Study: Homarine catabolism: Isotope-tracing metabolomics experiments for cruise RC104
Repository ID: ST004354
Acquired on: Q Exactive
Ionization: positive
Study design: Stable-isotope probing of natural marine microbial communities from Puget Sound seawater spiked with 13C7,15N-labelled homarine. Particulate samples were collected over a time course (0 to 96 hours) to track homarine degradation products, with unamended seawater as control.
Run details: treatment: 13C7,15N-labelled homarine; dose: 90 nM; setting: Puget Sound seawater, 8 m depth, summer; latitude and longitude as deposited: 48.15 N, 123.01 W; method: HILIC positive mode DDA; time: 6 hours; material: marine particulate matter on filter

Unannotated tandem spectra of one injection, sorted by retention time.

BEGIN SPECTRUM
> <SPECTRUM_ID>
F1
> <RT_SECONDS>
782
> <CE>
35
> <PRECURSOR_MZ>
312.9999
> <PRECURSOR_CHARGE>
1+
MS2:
mass=57.0852;height=10.0
mass=91.0547;height=82.2
mass=128.9538;height=21.4
mass=149.0235;height=29.6
mass=153.0094;height=11.5
mass=158.0145;height=20.3
mass=176.0255;height=20.6
mass=193.1330;height=11.6
mass=199.0420;height=14.4
mass=203.0571;height=10.4
mass=211.2636;height=14.4
mass=215.8152;height=100.0
mass=260.9441;height=13.0
mass=286.9070;height=67.3
mass=289.9408;height=42.1
mass=289.9635;height=11.2
mass=300.9400;height=12.4
mass=304.9166;height=53.1
END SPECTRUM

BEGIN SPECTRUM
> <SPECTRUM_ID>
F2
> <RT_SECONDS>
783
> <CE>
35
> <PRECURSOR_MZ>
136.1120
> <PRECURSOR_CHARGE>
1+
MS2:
mass=121.0888;height=1.8
mass=136.1122;height=100.0
END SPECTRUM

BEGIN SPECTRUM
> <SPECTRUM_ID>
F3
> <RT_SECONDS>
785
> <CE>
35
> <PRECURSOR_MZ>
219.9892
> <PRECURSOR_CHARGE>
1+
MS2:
mass=62.9825;height=2.8
mass=105.1086;height=2.3
mass=127.0862;height=2.6
mass=133.1013;height=3.3
mass=146.0727;height=2.8
mass=161.0962;height=100.0
mass=164.1074;height=3.7
mass=170.9758;height=3.1
mass=171.0532;height=2.1
mass=175.1117;height=2.3
mass=178.9629;height=17.9
mass=194.9407;height=4.6
mass=196.9735;height=58.4
mass=203.1069;height=9.3
mass=203.9057;height=2.6
mass=214.9846;height=4.0
mass=219.9893;height=7.7
END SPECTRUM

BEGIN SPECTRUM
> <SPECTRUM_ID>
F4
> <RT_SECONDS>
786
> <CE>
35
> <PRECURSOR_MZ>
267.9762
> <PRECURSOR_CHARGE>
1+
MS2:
mass=79.9092;height=51.1
mass=92.9990;height=45.9
mass=113.1076;height=70.1
mass=128.9536;height=62.7
mass=133.8361;height=57.2
mass=139.1232;height=100.0
mass=211.0360;height=52.2
mass=214.8899;height=48.6
mass=226.9294;height=55.6
END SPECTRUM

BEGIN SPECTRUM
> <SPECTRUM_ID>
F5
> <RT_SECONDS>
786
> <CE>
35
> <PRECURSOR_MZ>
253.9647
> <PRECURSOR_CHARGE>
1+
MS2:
mass=128.9538;height=2.8
mass=203.7937;height=3.6
mass=212.9384;height=91.9
mass=213.0731;height=2.6
mass=230.9488;height=100.0
mass=248.9466;height=9.9
mass=248.9595;height=3.2
mass=250.9307;height=2.7
mass=253.9650;height=13.4
END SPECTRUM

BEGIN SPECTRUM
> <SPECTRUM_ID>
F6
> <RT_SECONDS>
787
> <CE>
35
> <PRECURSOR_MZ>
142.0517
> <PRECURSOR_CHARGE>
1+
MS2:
mass=53.9006;height=33.3
mass=89.0171;height=29.5
mass=92.9561;height=29.5
mass=96.0530;height=38.8
mass=106.0484;height=41.3
mass=118.9675;height=39.4
mass=122.1065;height=29.4
mass=130.9902;height=28.9
mass=136.9966;height=100.0
END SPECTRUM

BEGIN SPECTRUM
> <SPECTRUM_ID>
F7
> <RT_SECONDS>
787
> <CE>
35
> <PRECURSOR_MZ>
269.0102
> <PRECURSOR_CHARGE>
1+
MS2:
mass=51.0100;height=6.1
mass=58.0657;height=7.4
mass=75.9776;height=6.3
mass=78.9862;height=7.2
mass=109.0128;height=7.0
mass=128.9536;height=100.0
mass=134.9989;height=15.4
mass=144.9274;height=15.3
mass=153.0094;height=14.5
mass=158.0149;height=26.0
mass=176.0255;height=37.1
mass=199.0419;height=13.6
mass=246.0373;height=6.8
END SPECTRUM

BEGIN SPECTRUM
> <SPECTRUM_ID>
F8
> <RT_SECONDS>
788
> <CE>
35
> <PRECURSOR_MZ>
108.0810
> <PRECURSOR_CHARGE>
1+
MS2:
mass=61.0135;height=1.5
mass=81.9563;height=1.7
mass=108.0811;height=100.0
END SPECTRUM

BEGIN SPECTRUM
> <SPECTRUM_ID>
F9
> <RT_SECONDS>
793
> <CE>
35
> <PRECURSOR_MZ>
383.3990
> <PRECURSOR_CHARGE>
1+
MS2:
mass=137.9662;height=51.6
mass=144.0702;height=47.5
mass=155.9180;height=51.1
mass=193.1330;height=57.9
mass=193.8996;height=48.6
mass=203.8910;height=55.4
mass=266.9575;height=100.0
mass=282.9344;height=55.5
END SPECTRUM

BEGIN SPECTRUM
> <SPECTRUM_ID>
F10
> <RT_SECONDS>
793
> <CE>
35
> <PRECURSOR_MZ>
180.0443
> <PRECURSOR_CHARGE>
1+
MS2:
mass=116.9886;height=3.6
mass=134.9989;height=80.7
mass=153.0094;height=100.0
mass=158.0149;height=32.6
mass=176.0254;height=49.0
END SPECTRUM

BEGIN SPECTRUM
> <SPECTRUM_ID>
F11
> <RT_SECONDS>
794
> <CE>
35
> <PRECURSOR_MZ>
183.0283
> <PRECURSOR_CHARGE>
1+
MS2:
mass=110.0717;height=17.6
mass=118.9864;height=3.0
mass=134.9989;height=2.6
mass=135.9918;height=2.8
mass=136.0001;height=4.4
mass=136.9964;height=75.9
mass=153.0094;height=2.4
mass=154.0102;height=5.6
mass=155.0069;height=100.0
mass=160.0123;height=27.7
mass=166.1337;height=10.1
mass=178.0229;height=49.0
mass=183.0285;height=4.8
END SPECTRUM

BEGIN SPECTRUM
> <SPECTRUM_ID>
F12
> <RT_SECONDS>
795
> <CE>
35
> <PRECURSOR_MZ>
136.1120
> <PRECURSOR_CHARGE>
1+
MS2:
mass=121.0889;height=2.0
mass=136.1121;height=100.0
END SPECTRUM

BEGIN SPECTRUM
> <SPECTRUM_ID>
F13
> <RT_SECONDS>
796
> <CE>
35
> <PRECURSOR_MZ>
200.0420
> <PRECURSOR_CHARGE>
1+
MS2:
mass=132.9664;height=51.4
mass=132.9905;height=45.2
mass=135.9998;height=63.6
mass=138.8632;height=37.2
mass=150.9767;height=56.3
mass=152.9741;height=57.2
mass=153.9749;height=52.2
mass=154.0105;height=73.4
mass=159.0157;height=100.0
mass=176.9513;height=50.2
mass=176.9812;height=61.6
mass=176.9890;height=51.5
mass=177.0263;height=76.7
mass=194.9868;height=59.4
END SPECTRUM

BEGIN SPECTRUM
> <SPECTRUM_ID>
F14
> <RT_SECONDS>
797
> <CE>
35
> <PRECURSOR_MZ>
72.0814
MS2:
mass=55.0550;height=19.7
mass=57.0581;height=7.6
mass=72.0815;height=100.0
END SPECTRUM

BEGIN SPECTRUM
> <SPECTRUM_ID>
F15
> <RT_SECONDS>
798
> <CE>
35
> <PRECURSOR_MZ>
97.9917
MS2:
mass=56.9655;height=100.0
END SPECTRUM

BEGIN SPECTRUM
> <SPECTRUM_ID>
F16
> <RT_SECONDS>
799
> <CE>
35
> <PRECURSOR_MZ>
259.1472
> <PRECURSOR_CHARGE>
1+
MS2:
mass=50.9165;height=13.0
mass=129.0543;height=13.0
mass=169.9215;height=11.0
mass=175.1122;height=13.8
mass=212.9610;height=13.9
mass=212.9656;height=15.0
mass=212.9766;height=100.0
mass=217.1593;height=22.0
mass=235.9922;height=93.8
END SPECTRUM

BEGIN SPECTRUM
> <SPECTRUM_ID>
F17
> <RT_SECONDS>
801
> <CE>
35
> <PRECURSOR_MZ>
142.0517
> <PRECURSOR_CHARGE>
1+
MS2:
mass=66.9814;height=24.2
mass=68.9561;height=22.9
mass=69.0642;height=25.9
mass=72.0692;height=23.2
mass=90.0848;height=25.4
mass=90.1171;height=23.8
mass=95.0497;height=27.1
mass=96.0531;height=45.2
mass=99.9043;height=27.6
mass=118.9679;height=35.8
mass=136.9966;height=100.0
mass=137.0021;height=48.0
END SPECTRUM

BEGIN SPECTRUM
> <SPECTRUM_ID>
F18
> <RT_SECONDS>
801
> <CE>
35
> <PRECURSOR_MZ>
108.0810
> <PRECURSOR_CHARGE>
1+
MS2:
mass=81.9271;height=1.5
mass=104.1333;height=1.8
mass=108.0811;height=100.0
END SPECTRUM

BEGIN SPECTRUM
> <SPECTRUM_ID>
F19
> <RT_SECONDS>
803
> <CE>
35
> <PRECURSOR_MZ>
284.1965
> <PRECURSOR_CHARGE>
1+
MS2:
mass=62.8901;height=20.2
mass=126.9989;height=26.1
mass=128.9538;height=58.2
mass=130.0070;height=29.9
mass=144.9274;height=38.4
mass=190.9558;height=25.6
mass=194.2241;height=24.5
mass=214.9725;height=23.8
mass=219.1096;height=100.0
mass=239.1393;height=94.7
mass=254.9022;height=24.6
mass=258.9478;height=50.6
mass=260.9567;height=31.4
END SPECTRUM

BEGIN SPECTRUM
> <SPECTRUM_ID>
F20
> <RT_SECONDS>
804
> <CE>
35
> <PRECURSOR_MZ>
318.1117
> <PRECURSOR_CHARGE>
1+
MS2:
mass=58.0306;height=3.0
mass=65.9701;height=4.3
mass=178.0723;height=6.3
mass=192.0878;height=5.1
mass=201.0067;height=6.7
mass=202.0724;height=12.0
mass=219.0176;height=8.4
mass=220.0828;height=33.6
mass=220.2069;height=15.1
mass=230.0333;height=14.6
mass=248.0436;height=35.2
mass=254.0332;height=19.4
mass=268.0491;height=9.2
mass=270.0643;height=20.7
mass=272.0435;height=10.0
mass=272.0798;height=8.9
mass=288.0749;height=14.3
mass=290.0905;height=72.8
mass=292.9230;height=8.8
mass=293.0816;height=4.8
mass=294.9227;height=4.4
mass=295.0959;height=60.4
mass=313.1063;height=100.0
mass=318.1115;height=11.0
END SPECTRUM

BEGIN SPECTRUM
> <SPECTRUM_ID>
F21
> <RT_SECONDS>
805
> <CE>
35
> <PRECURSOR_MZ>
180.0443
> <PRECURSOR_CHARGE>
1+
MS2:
mass=56.9656;height=85.6
mass=57.0705;height=4.2
mass=62.9824;height=3.8
mass=74.9760;height=4.7
mass=78.9813;height=2.9
mass=97.9918;height=28.7
mass=116.0022;height=61.1
mass=134.0126;height=100.0
mass=134.9989;height=10.0
mass=139.0177;height=12.0
mass=152.0229;height=24.5
mass=153.0096;height=13.1
mass=156.9805;height=15.1
mass=157.0284;height=12.2
mass=158.0148;height=4.3
mass=174.9919;height=18.5
mass=175.0392;height=6.1
mass=176.0255;height=7.2
END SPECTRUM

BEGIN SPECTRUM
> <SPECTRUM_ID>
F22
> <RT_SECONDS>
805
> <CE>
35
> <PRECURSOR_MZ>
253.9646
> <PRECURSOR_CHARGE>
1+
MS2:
mass=104.9852;height=2.3
mass=212.9383;height=78.9
mass=230.9487;height=100.0
mass=244.8364;height=2.6
mass=248.9469;height=16.2
mass=253.9652;height=14.5
END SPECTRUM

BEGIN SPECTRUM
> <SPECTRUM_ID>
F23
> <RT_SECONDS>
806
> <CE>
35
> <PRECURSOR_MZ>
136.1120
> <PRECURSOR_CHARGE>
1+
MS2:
mass=121.0887;height=2.3
mass=136.1121;height=100.0
END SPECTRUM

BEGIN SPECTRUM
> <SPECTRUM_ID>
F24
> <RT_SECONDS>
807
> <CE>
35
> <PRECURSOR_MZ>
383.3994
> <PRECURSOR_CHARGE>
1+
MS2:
mass=90.8632;height=80.2
mass=109.8811;height=67.9
mass=150.8973;height=57.6
mass=156.1011;height=64.6
mass=193.1324;height=62.2
mass=199.8326;height=68.5
mass=226.9407;height=68.0
mass=251.7290;height=69.5
mass=266.9581;height=100.0
END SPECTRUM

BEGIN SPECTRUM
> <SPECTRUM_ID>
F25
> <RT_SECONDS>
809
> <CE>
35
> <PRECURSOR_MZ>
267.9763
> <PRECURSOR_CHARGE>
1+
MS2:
mass=59.0221;height=18.5
mass=60.9490;height=19.3
mass=63.9099;height=20.4
mass=66.0783;height=21.6
mass=96.0815;height=20.9
mass=126.9812;height=23.4
mass=151.8775;height=18.4
mass=174.9920;height=28.9
mass=198.0072;height=36.3
mass=218.7454;height=100.0
mass=247.0188;height=23.5
END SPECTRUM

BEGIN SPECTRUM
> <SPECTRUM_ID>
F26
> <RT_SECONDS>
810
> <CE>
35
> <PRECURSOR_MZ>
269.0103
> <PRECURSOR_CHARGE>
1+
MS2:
mass=92.0123;height=6.2
mass=128.9536;height=100.0
mass=134.9989;height=8.8
mass=144.9275;height=11.6
mass=153.0094;height=11.3
mass=158.0150;height=15.4
mass=176.0253;height=30.6
mass=181.0310;height=5.8
mass=199.0421;height=13.0
mass=202.9216;height=6.7
mass=262.8429;height=6.8
END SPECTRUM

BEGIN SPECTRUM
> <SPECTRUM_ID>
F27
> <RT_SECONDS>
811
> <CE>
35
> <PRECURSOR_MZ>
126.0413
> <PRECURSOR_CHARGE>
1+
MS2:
mass=58.0237;height=29.0
mass=85.0513;height=52.9
mass=101.0255;height=47.0
mass=102.0222;height=100.0
mass=103.0255;height=58.0
mass=112.9177;height=29.6
mass=119.0357;height=56.2
mass=120.0325;height=79.2
mass=121.0154;height=55.9
mass=121.0358;height=40.9
END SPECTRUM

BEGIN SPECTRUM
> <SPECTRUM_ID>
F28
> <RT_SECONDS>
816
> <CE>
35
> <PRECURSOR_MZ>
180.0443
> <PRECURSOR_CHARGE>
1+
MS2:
mass=56.9656;height=86.0
mass=62.9824;height=4.7
mass=66.8902;height=3.0
mass=74.9759;height=3.0
mass=78.1001;height=2.9
mass=79.0802;height=2.9
mass=84.9405;height=2.5
mass=97.9917;height=26.9
mass=116.0022;height=71.4
mass=122.1063;height=2.6
mass=134.0125;height=100.0
mass=134.9989;height=8.1
mass=139.0180;height=10.8
mass=152.0230;height=25.3
mass=152.1075;height=2.8
mass=153.0096;height=15.4
mass=156.9809;height=11.8
mass=157.0283;height=17.1
mass=158.0150;height=5.8
mass=174.9842;height=4.9
mass=174.9921;height=18.4
mass=176.0251;height=5.9
END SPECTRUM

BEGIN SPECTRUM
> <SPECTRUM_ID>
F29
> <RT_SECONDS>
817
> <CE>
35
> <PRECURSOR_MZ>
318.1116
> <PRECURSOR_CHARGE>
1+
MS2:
mass=52.9727;height=3.1
mass=55.9658;height=3.2
mass=97.9095;height=3.0
mass=192.0879;height=5.3
mass=201.0060;height=7.1
mass=219.0168;height=9.1
mass=220.0829;height=12.0
mass=230.0322;height=8.4
mass=248.0436;height=43.2
mass=249.1984;height=3.4
mass=254.0331;height=21.4
mass=268.0488;height=9.7
mass=270.0498;height=3.5
mass=270.0641;height=19.1
mass=272.0434;height=10.7
mass=272.0798;height=8.7
mass=286.0588;height=4.2
mass=288.0742;height=15.4
mass=290.0904;height=65.8
mass=292.9228;height=11.8
mass=295.0957;height=56.4
mass=301.2832;height=3.4
mass=313.1062;height=100.0
mass=318.1120;height=12.2
END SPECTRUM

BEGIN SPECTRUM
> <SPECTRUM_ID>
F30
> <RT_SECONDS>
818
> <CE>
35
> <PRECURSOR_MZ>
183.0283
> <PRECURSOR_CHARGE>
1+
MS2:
mass=95.0862;height=2.0
mass=110.0716;height=13.7
mass=118.9859;height=2.4
mass=134.9988;height=2.0
mass=135.9918;height=5.7
mass=136.0001;height=4.6
mass=136.9963;height=80.0
mass=153.0094;height=3.2
mass=154.0102;height=4.4
mass=155.0067;height=100.0
mass=160.0121;height=32.7
mass=166.1337;height=7.4
mass=176.0251;height=2.4
mass=178.0227;height=54.7
mass=183.0283;height=5.4
END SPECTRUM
